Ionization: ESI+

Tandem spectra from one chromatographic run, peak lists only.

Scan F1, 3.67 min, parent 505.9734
(87.0424, 22%)
(89.0596, 52%)
(124.0819, 34%)
(133.0854, 100%)
(144.0775, 22%)
(146.0948, 21%)
(155.1009, 31%)
(166.0924, 15%)
(177.1114, 79%)
(188.1060, 13%)
(195.1125, 25%)
(199.1006, 12%)
(199.1257, 14%)
(221.1410, 27%)
(261.1109, 13%)
(263.1497, 16%)
(283.1814, 14%)
(503.2547, 14%)

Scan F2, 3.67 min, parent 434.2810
(89.0603, 100%)
(102.0678, 92%)
(103.0755, 83%)
(124.0846, 51%)
(131.0688, 49%)
(133.0864, 77%)
(147.0357, 38%)
(177.1109, 80%)
(184.1261, 69%)
(191.1285, 47%)
(192.0764, 39%)
(195.1179, 38%)
(199.1382, 55%)
(212.1354, 48%)
(221.1401, 74%)
(261.1319, 51%)
(417.2397, 40%)
(431.7392, 67%)

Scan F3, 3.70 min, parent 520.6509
(87.0452, 46%)
(89.0596, 89%)
(102.0700, 23%)
(124.0792, 51%)
(129.0905, 27%)
(133.0878, 100%)
(146.0935, 29%)
(155.0978, 65%)
(161.0889, 22%)
(175.0934, 28%)
(177.1121, 52%)
(209.1102, 18%)
(221.1423, 20%)
(246.1268, 19%)
(291.1522, 20%)
(295.1556, 19%)
(328.1638, 19%)
(518.2806, 23%)

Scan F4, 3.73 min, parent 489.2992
(89.0615, 100%)
(103.0752, 35%)
(117.0890, 44%)
(133.0869, 70%)
(141.0873, 24%)
(158.0906, 21%)
(180.0993, 26%)
(195.1154, 38%)
(209.1201, 23%)
(213.1132, 26%)
(217.1350, 24%)
(274.1499, 24%)
(297.1803, 23%)
(319.1493, 32%)
(473.2729, 27%)
(486.7764, 22%)
(487.2351, 53%)
(487.2734, 32%)

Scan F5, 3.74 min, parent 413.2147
(109.0712, 6%)
(124.0853, 6%)
(125.0961, 6%)
(159.0761, 7%)
(159.1107, 6%)
(171.1013, 7%)
(183.0986, 5%)
(211.0911, 12%)
(225.0788, 5%)
(225.1131, 6%)
(239.1326, 5%)
(285.1294, 6%)
(291.1086, 5%)
(393.2211, 6%)
(395.2499, 10%)
(411.2379, 8%)
(411.2779, 7%)
(413.2133, 100%)

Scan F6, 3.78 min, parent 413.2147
(109.0709, 5%)
(127.0736, 6%)
(129.0600, 5%)
(149.0954, 6%)
(152.0672, 4%)
(167.0469, 5%)
(190.0774, 6%)
(191.1445, 4%)
(199.1616, 4%)
(207.1387, 7%)
(217.1303, 4%)
(230.1310, 6%)
(261.1950, 4%)
(379.2682, 5%)
(393.2655, 8%)
(411.2033, 9%)
(411.2386, 7%)
(413.2122, 100%)

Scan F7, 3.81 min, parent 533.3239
(133.0854, 100%)
(141.0887, 47%)
(153.0534, 43%)
(173.1004, 55%)
(177.1125, 62%)
(180.1071, 45%)
(195.1070, 67%)
(255.1960, 49%)
(265.1585, 60%)
(287.1920, 49%)
(312.6852, 46%)
(344.2158, 40%)
(353.1984, 41%)
(517.3175, 42%)
(530.2971, 46%)
(530.7951, 42%)
(531.2635, 86%)
(531.2843, 80%)

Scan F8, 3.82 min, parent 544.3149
(87.0462, 7%)
(89.0603, 32%)
(102.0670, 9%)
(124.0818, 8%)
(131.0885, 7%)
(133.0838, 13%)
(146.0951, 7%)
(177.1100, 24%)
(184.1156, 9%)
(195.1110, 10%)
(237.1469, 7%)
(243.1501, 8%)
(313.1940, 13%)
(541.2794, 7%)
(541.8403, 16%)
(542.2275, 9%)
(542.3138, 9%)
(544.3146, 100%)

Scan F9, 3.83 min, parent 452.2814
(89.0609, 20%)
(151.0854, 22%)
(173.0863, 23%)
(183.0956, 27%)
(207.0611, 20%)
(251.1270, 25%)
(265.0979, 21%)
(268.1622, 20%)
(334.1697, 23%)
(336.1860, 20%)
(349.2029, 31%)
(363.2118, 24%)
(393.2211, 24%)
(394.2234, 21%)
(433.2632, 38%)
(449.2493, 87%)
(449.5500, 20%)
(450.2615, 100%)

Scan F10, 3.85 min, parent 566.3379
(87.0434, 24%)
(89.0605, 100%)
(133.0834, 43%)
(177.1115, 66%)
(309.1609, 21%)
(309.1873, 26%)
(339.1377, 26%)
(377.1798, 30%)
(497.7994, 33%)
(548.3185, 27%)
(555.8467, 32%)
(563.2525, 42%)
(563.2991, 86%)
(563.3559, 86%)
(563.8285, 43%)
(563.8621, 32%)
(564.3078, 58%)
(564.3588, 48%)

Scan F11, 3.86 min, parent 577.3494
(87.0454, 32%)
(89.0593, 55%)
(133.0874, 88%)
(153.0970, 31%)
(166.0916, 35%)
(177.1124, 97%)
(188.1021, 54%)
(221.1349, 41%)
(239.1370, 44%)
(246.1476, 36%)
(267.1507, 31%)
(291.1324, 34%)
(413.2133, 41%)
(493.7748, 32%)
(574.3402, 46%)
(574.3742, 39%)
(575.2805, 76%)
(575.3225, 100%)

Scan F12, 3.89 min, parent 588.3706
(89.0591, 100%)
(124.0783, 54%)
(133.0843, 89%)
(173.1204, 51%)
(191.0884, 42%)
(263.0793, 57%)
(265.1600, 58%)
(267.1813, 59%)
(275.1574, 43%)
(308.1962, 45%)
(309.1936, 44%)
(415.2710, 48%)
(449.2654, 40%)
(539.2632, 42%)
(551.3145, 40%)
(569.3242, 41%)
(585.2545, 51%)
(586.3504, 71%)

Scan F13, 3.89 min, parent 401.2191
(123.0807, 12%)
(151.0855, 17%)
(157.0856, 13%)
(175.1116, 14%)
(181.0799, 12%)
(190.1192, 12%)
(213.1131, 11%)
(213.1338, 15%)
(228.1232, 12%)
(258.1175, 12%)
(276.9786, 12%)
(293.1195, 12%)
(363.2507, 16%)
(365.2890, 28%)
(398.8497, 12%)
(399.2030, 26%)
(399.2959, 12%)
(401.2231, 100%)

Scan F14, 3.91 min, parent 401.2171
(84.0839, 55%)
(97.1020, 86%)
(99.0792, 64%)
(111.0822, 79%)
(123.0800, 91%)
(125.0971, 100%)
(129.0939, 60%)
(147.1166, 60%)
(152.9849, 52%)
(167.1033, 55%)
(176.0778, 48%)
(189.1107, 71%)
(249.1232, 64%)
(298.1018, 57%)
(308.0946, 53%)
(337.1667, 52%)
(381.2735, 55%)
(385.1992, 79%)

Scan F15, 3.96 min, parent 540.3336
(80.0543, 12%)
(89.0608, 29%)
(117.0939, 11%)
(129.0613, 10%)
(133.0872, 26%)
(144.0782, 15%)
(146.0930, 15%)
(173.1211, 10%)
(177.1139, 31%)
(203.1441, 10%)
(207.7775, 10%)
(231.0764, 9%)
(232.1243, 11%)
(301.0914, 12%)
(537.3401, 100%)
(537.7958, 12%)
(538.3127, 13%)
(538.3541, 29%)

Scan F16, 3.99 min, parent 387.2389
(83.0837, 35%)
(97.1026, 27%)
(101.0553, 10%)
(125.0980, 19%)
(127.0777, 11%)
(128.0770, 14%)
(139.0736, 12%)
(143.1223, 15%)
(151.1333, 11%)
(153.0948, 13%)
(189.1233, 13%)
(195.1049, 12%)
(197.0786, 12%)
(247.0842, 10%)
(301.1004, 17%)
(329.0629, 10%)
(367.2479, 11%)
(387.2376, 100%)

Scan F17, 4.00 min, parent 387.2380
(83.0851, 19%)
(97.1023, 12%)
(125.0964, 28%)
(127.1241, 15%)
(137.0953, 13%)
(153.0885, 11%)
(170.0554, 11%)
(170.0863, 10%)
(171.1087, 18%)
(189.1144, 18%)
(189.1707, 10%)
(199.1270, 15%)
(227.1346, 12%)
(341.1273, 11%)
(369.2090, 15%)
(385.1641, 16%)
(385.2551, 11%)
(387.2352, 100%)

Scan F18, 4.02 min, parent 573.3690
(89.0591, 88%)
(95.0534, 50%)
(133.0853, 70%)
(153.1013, 34%)
(155.0995, 100%)
(177.1142, 83%)
(188.1043, 52%)
(218.1203, 34%)
(232.1273, 64%)
(299.3568, 36%)
(317.1509, 33%)
(335.1833, 57%)
(392.1817, 33%)
(457.2726, 35%)
(537.2737, 44%)
(539.2996, 38%)
(561.0919, 36%)
(571.3098, 68%)

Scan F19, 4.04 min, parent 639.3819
(89.0599, 13%)
(133.0845, 18%)
(188.0975, 8%)
(191.1265, 9%)
(199.1314, 12%)
(217.1200, 8%)
(221.1105, 15%)
(221.1363, 8%)
(279.1819, 7%)
(354.2384, 8%)
(505.1601, 8%)
(631.3798, 10%)
(636.3815, 17%)
(636.8741, 14%)
(637.2744, 9%)
(637.3240, 22%)
(637.3975, 61%)
(639.3741, 100%)

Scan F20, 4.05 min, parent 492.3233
(80.0533, 34%)
(89.0586, 45%)
(109.1058, 29%)
(121.1039, 36%)
(125.0968, 85%)
(133.0857, 100%)
(173.0944, 27%)
(177.1125, 58%)
(208.1125, 29%)
(258.1130, 28%)
(283.1731, 29%)
(351.1843, 23%)
(471.2573, 25%)
(489.2346, 56%)
(489.2734, 45%)
(489.3089, 29%)
(489.7879, 25%)
(490.2822, 50%)

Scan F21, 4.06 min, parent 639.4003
(87.0479, 17%)
(87.0818, 21%)
(89.0600, 45%)
(99.1195, 19%)
(133.0844, 71%)
(166.0930, 29%)
(177.1146, 43%)
(219.1238, 18%)
(232.1308, 30%)
(243.1538, 21%)
(245.1189, 19%)
(254.1422, 18%)
(265.1441, 17%)
(271.1675, 17%)
(419.2307, 17%)
(636.3712, 57%)
(636.8994, 32%)
(637.3873, 100%)

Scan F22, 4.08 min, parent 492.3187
(89.0618, 23%)
(117.0949, 31%)
(127.1116, 26%)
(133.0869, 62%)
(177.1128, 37%)
(183.1320, 23%)
(191.0951, 32%)
(221.1388, 25%)
(233.0676, 22%)
(265.1448, 24%)
(271.1344, 34%)
(305.1363, 25%)
(314.1455, 22%)
(335.1901, 22%)
(345.1537, 22%)
(489.2591, 100%)
(490.2578, 41%)
(490.2921, 25%)

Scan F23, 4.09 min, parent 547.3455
(89.0575, 65%)
(101.0640, 36%)
(103.0751, 39%)
(133.0858, 67%)
(134.0919, 50%)
(159.0833, 43%)
(177.1171, 53%)
(189.0935, 36%)
(217.1151, 35%)
(247.0939, 35%)
(299.1768, 39%)
(305.1450, 35%)
(321.1433, 35%)
(522.2889, 48%)
(544.2522, 35%)
(544.3101, 46%)
(545.2704, 100%)
(545.3147, 87%)

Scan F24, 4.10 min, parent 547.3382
(89.0580, 100%)
(103.0754, 70%)
(124.0801, 40%)
(133.0863, 83%)
(155.1021, 41%)
(225.1299, 34%)
(251.1113, 40%)
(254.1444, 41%)
(287.1624, 33%)
(325.1967, 36%)
(364.2287, 32%)
(479.2505, 33%)
(491.3068, 34%)
(513.3115, 35%)
(533.3137, 36%)
(544.9689, 33%)
(545.2666, 55%)
(545.3176, 33%)

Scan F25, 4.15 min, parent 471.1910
(89.0569, 12%)
(111.0796, 20%)
(123.0405, 13%)
(127.1106, 12%)
(133.0835, 13%)
(163.1116, 11%)
(176.1185, 10%)
(189.0870, 9%)
(209.0458, 12%)
(223.0951, 11%)
(239.8249, 9%)
(245.0684, 30%)
(273.1029, 9%)
(283.1584, 9%)
(309.1252, 11%)
(369.1538, 9%)
(469.2542, 24%)
(471.1940, 100%)

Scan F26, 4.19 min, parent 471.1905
(107.0678, 5%)
(141.0541, 5%)
(171.1075, 9%)
(177.1003, 7%)
(227.0622, 7%)
(227.1282, 7%)
(245.0721, 10%)
(263.0775, 7%)
(283.0807, 5%)
(293.1813, 5%)
(299.1479, 5%)
(301.0940, 13%)
(319.1122, 6%)
(468.2642, 18%)
(469.2130, 8%)
(469.2542, 7%)
(469.2928, 6%)
(471.1933, 100%)

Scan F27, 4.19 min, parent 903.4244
(227.0569, 9%)
(245.0731, 8%)
(283.0995, 4%)
(286.1718, 5%)
(301.1008, 16%)
(421.1836, 4%)
(455.2277, 18%)
(471.1919, 100%)
(472.1917, 28%)
(473.2193, 5%)
(576.3434, 4%)
(577.3435, 5%)
(745.5785, 4%)
(817.1140, 4%)
(899.4904, 4%)
(901.4579, 5%)
(901.5342, 11%)
(903.4320, 17%)

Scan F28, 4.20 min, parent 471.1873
(111.0729, 8%)
(183.1066, 7%)
(189.1124, 7%)
(227.0609, 11%)
(227.1303, 12%)
(238.1445, 8%)
(245.0759, 14%)
(263.0833, 7%)
(302.1006, 8%)
(319.1151, 8%)
(330.1743, 7%)
(436.2377, 8%)
(453.2637, 7%)
(455.2323, 9%)
(462.4063, 7%)
(468.2331, 7%)
(469.2481, 20%)
(471.1918, 100%)

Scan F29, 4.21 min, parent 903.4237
(209.0432, 8%)
(218.1419, 8%)
(227.0568, 9%)
(245.0703, 23%)
(263.0830, 20%)
(301.0965, 26%)
(433.2246, 7%)
(443.2016, 10%)
(455.2202, 20%)
(463.2296, 8%)
(471.1906, 100%)
(472.1942, 29%)
(483.0405, 7%)
(501.2545, 8%)
(899.5128, 14%)
(900.5154, 8%)
(901.5167, 37%)
(903.4324, 13%)

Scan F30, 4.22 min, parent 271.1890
(83.0447, 9%)
(83.0865, 7%)
(111.0777, 8%)
(115.0604, 6%)
(123.0801, 7%)
(127.0488, 6%)
(154.0713, 8%)
(154.1201, 7%)
(169.0522, 11%)
(175.1112, 7%)
(182.0660, 12%)
(205.1029, 11%)
(213.0502, 8%)
(213.1844, 6%)
(215.0053, 9%)
(227.1658, 7%)
(251.2009, 8%)
(271.1894, 100%)
